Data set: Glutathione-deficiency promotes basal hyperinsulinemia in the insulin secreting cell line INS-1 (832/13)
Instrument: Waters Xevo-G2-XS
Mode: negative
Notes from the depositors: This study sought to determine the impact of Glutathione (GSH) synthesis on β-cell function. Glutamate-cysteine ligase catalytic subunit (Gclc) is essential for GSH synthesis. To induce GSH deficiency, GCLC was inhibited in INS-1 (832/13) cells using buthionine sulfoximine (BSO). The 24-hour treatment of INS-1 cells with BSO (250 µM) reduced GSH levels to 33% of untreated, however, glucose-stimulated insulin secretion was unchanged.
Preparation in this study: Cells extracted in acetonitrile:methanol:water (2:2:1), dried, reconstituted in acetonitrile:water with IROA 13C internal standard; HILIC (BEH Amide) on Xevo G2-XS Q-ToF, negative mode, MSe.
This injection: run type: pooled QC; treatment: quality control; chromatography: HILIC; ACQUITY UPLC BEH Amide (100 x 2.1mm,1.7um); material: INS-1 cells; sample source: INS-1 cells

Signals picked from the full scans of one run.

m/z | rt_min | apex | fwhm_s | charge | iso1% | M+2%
1198.342 | 8.21 | 4.5e4 | 2 | - | - | -
986.515 | 8.21 | 1.5e4 | 2 | - | - | -
931.706 | 8.21 | 1.1e4 | 2 | - | - | -
1050.736 | 8.21 | 6.1e3 | 2 | - | - | -
1048.615 | 8.21 | 1.5e4 | 2 | - | - | -
217.004 | 8.21 | 1.1e4 | 4 | - | - | -
931.931 | 8.21 | 7.5e3 | 2 | - | - | -
1120.917 | 8.21 | 7.0e3 | 2 | - | - | -
1049.801 | 8.21 | 6.9e3 | 3 | - | - | -
1197.131 | 8.21 | 6.7e3 | 3 | - | - | -
1047.235 | 8.21 | 6.1e3 | 2 | - | - | -
932.047 | 8.21 | 6.1e3 | 2 | - | - | -
1058.427 | 8.21 | 6.1e3 | 2 | - | - | -
1117.384 | 8.21 | 5.4e3 | 3 | - | - | -
987.807 | 8.21 | 5.4e3 | 2 | - | - | -
1118.453 | 8.22 | 2.8e4 | 2 | - | - | -
1198.698 | 8.22 | 2.0e4 | 2 | - | - | -
1118.590 | 8.22 | 2.0e4 | 2 | - | - | -
1118.722 | 8.22 | 1.2e4 | 2 | - | - | -
217.001 | 8.22 | 1.0e4 | 4 | - | - | -
1198.845 | 8.22 | 9.6e3 | 3 | - | - | -
1118.854 | 8.22 | 5.9e3 | 2 | - | - | -
192.021 | 8.28 | 1.1e4 | 26 | - | - | -
477.188 | 8.28 | 6.2e3 | 28 | 1 | 28 | -
111.008 | 8.29 | 3.6e4 | 26 | - | - | -
387.046 | 8.30 | 1.2e4 | 18 | 1 | 21 | -
312.890 | 8.32 | 7.6e3 | 21 | - | - | -
174.949 | 8.35 | 2.1e4 | 92 | - | - | -
280.105 | 8.35 | 5.8e3 | 4 | - | - | -
234.914 | 8.35 | 3.4e4 | 22 | - | - | -
208.934 | 8.36 | 5.2e3 | 10 | - | - | -
134.864 | 8.41 | 1.0e4 | 3 | - | - | -
132.866 | 8.41 | 9.4e3 | 3 | - | - | -
343.994 | 8.45 | 5.4e3 | 16 | - | - | -
248.970 | 8.45 | 5.6e3 | 5 | - | - | -
280.101 | 8.47 | 6.8e3 | 14 | - | - | -
237.090 | 8.54 | 4.1e4 | 79 | - | - | -
255.232 | 8.58 | 7.0e3 | 55 | - | - | -
280.105 | 8.60 | 7.5e3 | 8 | - | - | -
469.203 | 8.67 | 5.7e3 | 34 | - | - | -
280.101 | 8.68 | 8.8e3 | 2 | - | - | -
449.158 | 8.80 | 5.7e3 | 46 | - | - | -
683.268 | 8.80 | 6.5e3 | 5 | 1 | 31 | -
274.879 | 8.81 | 5.2e3 | 2 | - | - | -
234.914 | 8.82 | 1.3e4 | 9 | - | - | -
274.883 | 8.83 | 5.3e3 | 3 | - | - | -
274.879 | 8.85 | 5.9e3 | 4 | - | - | -
280.105 | 8.89 | 7.8e3 | 2 | - | - | -
234.917 | 8.91 | 1.5e4 | 6 | - | - | -
286.914 | 8.94 | 6.0e3 | 8 | - | - | -
234.914 | 8.95 | 1.4e4 | 3 | - | - | -
274.883 | 8.96 | 7.1e3 | 7 | - | - | -
307.114 | 8.97 | 9.4e3 | 3 | - | - | -
280.105 | 8.98 | 7.1e3 | 6 | - | - | -
286.910 | 8.99 | 6.5e3 | 4 | - | - | -
234.917 | 8.99 | 1.5e4 | 26 | - | - | -
307.113 | 9.04 | 8.9e3 | 13 | - | - | -
256.962 | 9.06 | 1.1e4 | 26 | - | - | -
274.883 | 9.07 | 7.8e3 | 5 | - | - | -
286.914 | 9.08 | 7.3e3 | 6 | - | - | -
286.910 | 9.15 | 7.3e3 | 5 | - | - | -
274.879 | 9.16 | 8.4e3 | 5 | - | - | -
256.958 | 9.17 | 1.2e4 | 7 | - | - | -
286.914 | 9.21 | 7.2e3 | 4 | - | - | -
214.916 | 9.22 | 6.1e3 | 2 | - | - | -
274.883 | 9.23 | 9.1e3 | 4 | - | - | -
398.120 | 9.23 | 5.5e3 | 42 | - | - | -
280.105 | 9.24 | 7.0e3 | 4 | - | - | -
307.149 | 9.24 | 8.0e3 | 1 | - | - | -
214.913 | 9.25 | 6.8e3 | 18 | - | - | -
307.114 | 9.27 | 8.1e3 | 19 | - | - | -
286.910 | 9.29 | 7.9e3 | 6 | - | - | -
173.956 | 9.30 | 1.7e4 | 60 | - | - | -
232.925 | 9.32 | 6.3e4 | 14 | - | - | -
274.879 | 9.35 | 9.4e3 | 7 | 1 | 25 | -
197.994 | 9.37 | 5.7e3 | 65 | - | - | -
194.905 | 9.37 | 1.6e4 | 62 | 1 | 18 | -
286.914 | 9.40 | 8.2e3 | 4 | - | - | -
221.031 | 9.40 | 5.4e3 | 6 | - | - | -
232.922 | 9.41 | 6.8e4 | 4 | - | - | -
196.993 | 9.41 | 4.3e4 | 63 | - | - | -
256.962 | 9.41 | 1.3e4 | 13 | - | - | -
398.121 | 9.42 | 5.4e3 | 3 | - | - | -
232.925 | 9.44 | 6.7e4 | 7 | - | - | -
214.913 | 9.46 | 6.5e3 | 8 | - | - | -
234.917 | 9.51 | 1.6e4 | 15 | - | - | -
155.945 | 9.53 | 6.2e3 | 63 | - | - | -
232.925 | 9.55 | 7.2e4 | 3 | - | - | -
292.890 | 9.55 | 3.2e4 | 45 | - | - | -
154.946 | 9.55 | 7.2e4 | 62 | - | - | -
256.958 | 9.55 | 1.5e4 | 13 | 1 | 19 | -
214.913 | 9.55 | 7.2e3 | 17 | - | - | -
232.922 | 9.56 | 7.8e4 | 3 | 1 | 13 | -
370.867 | 9.56 | 7.9e3 | 43 | 1 | 29 | 38
310.901 | 9.56 | 7.2e3 | 41 | 1 | 24 | -
293.890 | 9.56 | 5.8e3 | 46 | - | - | -
336.898 | 9.56 | 5.6e3 | 48 | - | - | -
286.910 | 9.56 | 9.8e3 | 20 | 1 | 17 | 42
274.879 | 9.57 | 1.3e4 | 13 | - | - | -
221.028 | 9.58 | 5.7e3 | 13 | - | - | -
208.933 | 9.61 | 1.0e4 | 64 | - | - | -
274.883 | 9.65 | 7.6e3 | 2 | - | - | -
221.028 | 9.65 | 5.2e3 | 7 | - | - | -
297.152 | 9.70 | 1.4e4 | 15 | 1 | 17 | -
381.231 | 9.71 | 3.1e4 | 10 | 1 | 19 | -
425.258 | 9.71 | 3.1e4 | 10 | 1 | 20 | -
293.179 | 9.71 | 3.0e4 | 10 | 1 | 15 | -
469.283 | 9.71 | 2.6e4 | 10 | 1 | 22 | -
265.146 | 9.71 | 1.1e4 | 18 | 1 | 15 | -
421.225 | 9.71 | 8.2e3 | 12 | 1 | 22 | -
307.193 | 9.71 | 6.6e3 | 9 | 1 | 22 | -
325.512 | 9.71 | 6.3e3 | 5 | - | - | -
337.204 | 9.71 | 2.4e4 | 9 | 1 | 17 | -
557.336 | 9.71 | 7.4e3 | 13 | - | - | -
513.309 | 9.72 | 1.4e4 | 11 | 1 | 27 | 10
417.208 | 9.72 | 5.3e3 | 9 | 1 | 25 | -
473.282 | 9.72 | 5.3e3 | 11 | - | - | -
321.210 | 9.73 | 6.1e3 | 10 | - | - | -
281.247 | 9.75 | 4.9e4 | 16 | 1 | 17 | -
269.249 | 9.76 | 8.5e3 | 7 | - | - | -
295.263 | 9.76 | 3.1e4 | 20 | 1 | 20 | -
255.395 | 9.77 | 7.1e3 | 9 | - | - | -
283.263 | 9.80 | 7.8e4 | 14 | 1 | 18 | 2
269.246 | 9.80 | 7.7e3 | 3 | - | - | -
248.973 | 9.91 | 6.1e4 | 24 | - | - | -
212.339 | 9.99 | 1.1e4 | 16 | - | - | -
269.246 | 9.99 | 5.5e3 | 4 | 1 | 28 | -
212.223 | 10.00 | 3.7e4 | 39 | - | - | -
173.956 | 10.07 | 1.1e4 | 19 | - | - | -
196.993 | 10.08 | 9.2e4 | 19 | 1 | 12 | -
232.922 | 10.08 | 1.9e4 | 2 | 1 | 15 | -
242.104 | 10.08 | 5.9e3 | 5 | - | - | -
96.976 | 10.09 | 1.3e4 | 22 | - | - | -
214.913 | 10.09 | 5.7e3 | 11 | - | - | -
95.978 | 10.09 | 1.7e4 | 27 | - | - | -
77.968 | 10.09 | 6.8e3 | 20 | - | - | -
78.961 | 10.09 | 6.1e3 | 10 | - | - | -
198.992 | 10.10 | 6.7e3 | 20 | - | - | -
242.101 | 10.10 | 6.1e3 | 8 | - | - | -
232.925 | 10.11 | 2.3e4 | 16 | - | - | -
256.962 | 10.11 | 1.5e4 | 23 | - | - | -
174.954 | 10.11 | 8.6e3 | 20 | - | - | -
92.963 | 10.11 | 6.9e3 | 39 | - | - | -
221.031 | 10.15 | 1.8e4 | 16 | - | - | -
281.250 | 10.18 | 2.9e4 | 4 | - | - | -
269.246 | 10.21 | 7.2e3 | 3 | 1 | 21 | -
281.247 | 10.21 | 3.0e4 | 12 | - | - | -
282.254 | 10.21 | 5.5e3 | 4 | - | - | -
238.094 | 10.22 | 5.5e3 | 3 | - | - | -
265.149 | 10.24 | 9.9e3 | 5 | - | - | -
269.249 | 10.24 | 7.7e3 | 15 | - | - | -
254.983 | 10.25 | 6.1e3 | 48 | - | - | -
269.246 | 10.29 | 6.3e3 | 4 | - | - | -
256.958 | 10.32 | 7.9e3 | 2 | - | - | -
237.090 | 10.33 | 6.6e4 | 51 | - | - | -
265.146 | 10.33 | 1.0e4 | 20 | - | - | -
238.094 | 10.35 | 5.5e3 | 8 | - | - | -
221.028 | 10.38 | 9.6e3 | 5 | - | - | -
281.247 | 10.46 | 2.0e4 | 2 | - | - | -
265.146 | 10.47 | 1.1e4 | 6 | - | - | -
221.028 | 10.56 | 8.7e3 | 8 | - | - | -
327.182 | 10.57 | 6.2e3 | 98 | 1 | 18 | -
135.944 | 10.62 | 1.0e4 | 68 | - | - | -
256.962 | 10.63 | 7.1e3 | 14 | - | - | -
256.958 | 10.66 | 6.2e3 | 3 | 1 | 21 | -
221.031 | 10.70 | 7.1e3 | 7 | - | - | -
281.247 | 10.74 | 2.3e4 | 15 | - | - | -
265.149 | 10.81 | 1.1e4 | 3 | - | - | -
221.031 | 10.81 | 6.7e3 | 9 | - | - | -
281.247 | 10.88 | 2.5e4 | 15 | - | - | -
221.031 | 10.97 | 6.0e3 | 6 | - | - | -
281.250 | 11.04 | 2.4e4 | 5 | - | - | -
221.028 | 11.06 | 5.8e3 | 4 | - | - | -
269.246 | 11.15 | 6.0e3 | 3 | - | - | -
221.031 | 11.17 | 5.4e3 | 2 | - | - | -
281.250 | 11.21 | 2.4e4 | 5 | - | - | -
221.028 | 11.22 | 5.2e3 | 3 | - | - | -
135.970 | 11.23 | 6.1e3 | 1 | - | - | -
265.146 | 11.25 | 1.2e4 | 44 | - | - | -
281.247 | 11.25 | 2.5e4 | 15 | - | - | -
221.031 | 11.27 | 5.2e3 | 2 | - | - | -
281.250 | 11.30 | 2.4e4 | 2 | - | - | -
256.962 | 11.33 | 8.0e3 | 37 | 1 | 15 | -
265.149 | 11.34 | 1.2e4 | 4 | - | - | -
265.146 | 11.36 | 1.2e4 | 11 | - | - | -
269.249 | 11.36 | 5.7e3 | 12 | - | - | -
256.958 | 11.37 | 8.1e3 | 2 | - | - | -
269.246 | 11.42 | 5.5e3 | 3 | - | - | -
221.031 | 11.47 | 5.2e3 | 11 | - | - | -
269.246 | 11.52 | 5.3e3 | 4 | 1 | 28 | -
256.962 | 11.54 | 9.9e3 | 11 | - | - | -
265.146 | 11.55 | 1.2e4 | 4 | - | - | -
221.031 | 11.55 | 5.4e3 | 8 | - | - | -
265.149 | 11.59 | 1.2e4 | 2 | 1 | 17 | -
254.905 | 11.63 | 5.8e3 | 12 | - | - | -
254.908 | 11.67 | 5.6e3 | 2 | - | - | -
323.220 | 11.74 | 6.3e3 | 42 | - | - | -
221.031 | 11.77 | 5.2e3 | 8 | - | - | -
269.249 | 11.79 | 5.7e3 | 16 | - | - | -
281.247 | 11.80 | 2.6e4 | 31 | - | - | -
254.905 | 11.81 | 6.4e3 | 7 | - | - | -
265.146 | 11.83 | 1.2e4 | 19 | - | - | -
254.908 | 11.83 | 6.7e3 | 9 | - | - | -
214.916 | 11.90 | 8.3e3 | 5 | - | - | -
254.905 | 11.92 | 7.1e3 | 6 | - | - | -
281.247 | 11.93 | 2.7e4 | 6 | - | - | -
265.149 | 11.93 | 1.1e4 | 2 | - | - | -
